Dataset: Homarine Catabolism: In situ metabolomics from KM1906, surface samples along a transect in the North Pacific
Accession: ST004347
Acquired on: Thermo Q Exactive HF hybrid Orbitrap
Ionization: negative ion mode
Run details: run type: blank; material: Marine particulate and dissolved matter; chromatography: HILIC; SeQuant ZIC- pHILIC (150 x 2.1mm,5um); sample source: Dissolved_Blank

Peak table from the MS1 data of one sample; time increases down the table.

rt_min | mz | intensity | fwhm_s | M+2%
7.50 | 169.098 | 9.7e4 | 84 | -
7.53 | 136.936 | 5.0e4 | 10 | -
7.55 | 112.998 | 8.7e4 | 22 | -
7.55 | 170.027 | 7.7e4 | 6 | -
7.56 | 107.024 | 1.1e5 | 5 | -
7.56 | 93.019 | 9.4e4 | 14 | -
7.56 | 88.039 | 8.9e4 | 15 | -
7.56 | 152.985 | 6.3e4 | 11 | -
7.56 | 99.019 | 5.4e4 | 9 | -
7.58 | 230.997 | 1.2e5 | 35 | -
7.58 | 146.045 | 9.9e4 | 20 | -
7.58 | 87.008 | 6.8e4 | 21 | -
7.58 | 165.030 | 6.3e4 | 18 | -
7.58 | 206.163 | 5.8e4 | 10 | -
7.58 | 123.957 | 4.1e4 | 13 | -
7.59 | 212.017 | 1.6e5 | 58 | -
7.59 | 157.011 | 9.9e4 | 32 | -
7.59 | 61.037 | 7.8e4 | 10 | -
7.61 | 122.071 | 5.7e4 | 14 | -
7.62 | 197.069 | 7.2e4 | 22 | -
7.64 | 103.039 | 1.7e5 | 23 | -
7.64 | 146.024 | 6.0e4 | 9 | -
7.64 | 358.881 | 4.8e4 | 16 | -
7.65 | 92.049 | 2.1e5 | 92 | -
7.65 | 212.131 | 1.6e5 | 5 | -
7.65 | 212.986 | 8.3e4 | 31 | -
7.65 | 144.066 | 8.2e4 | 18 | -
7.65 | 169.086 | 7.4e4 | 11 | -
7.65 | 124.026 | 5.0e4 | 15 | -
7.67 | 100.039 | 5.8e4 | 7 | -
7.70 | 207.051 | 1.0e5 | 21 | -
7.70 | 254.907 | 8.4e4 | 10 | -
7.72 | 136.936 | 5.7e4 | 6 | -
7.73 | 92.024 | 3.3e5 | 4 | -
7.73 | 65.013 | 3.0e5 | 4 | -
7.73 | 82.040 | 2.4e5 | 5 | -
7.73 | 123.055 | 2.4e5 | 5 | -
7.73 | 148.051 | 2.2e5 | 9 | -
7.73 | 136.051 | 2.2e5 | 5 | -
7.73 | 82.029 | 2.2e5 | 7 | -
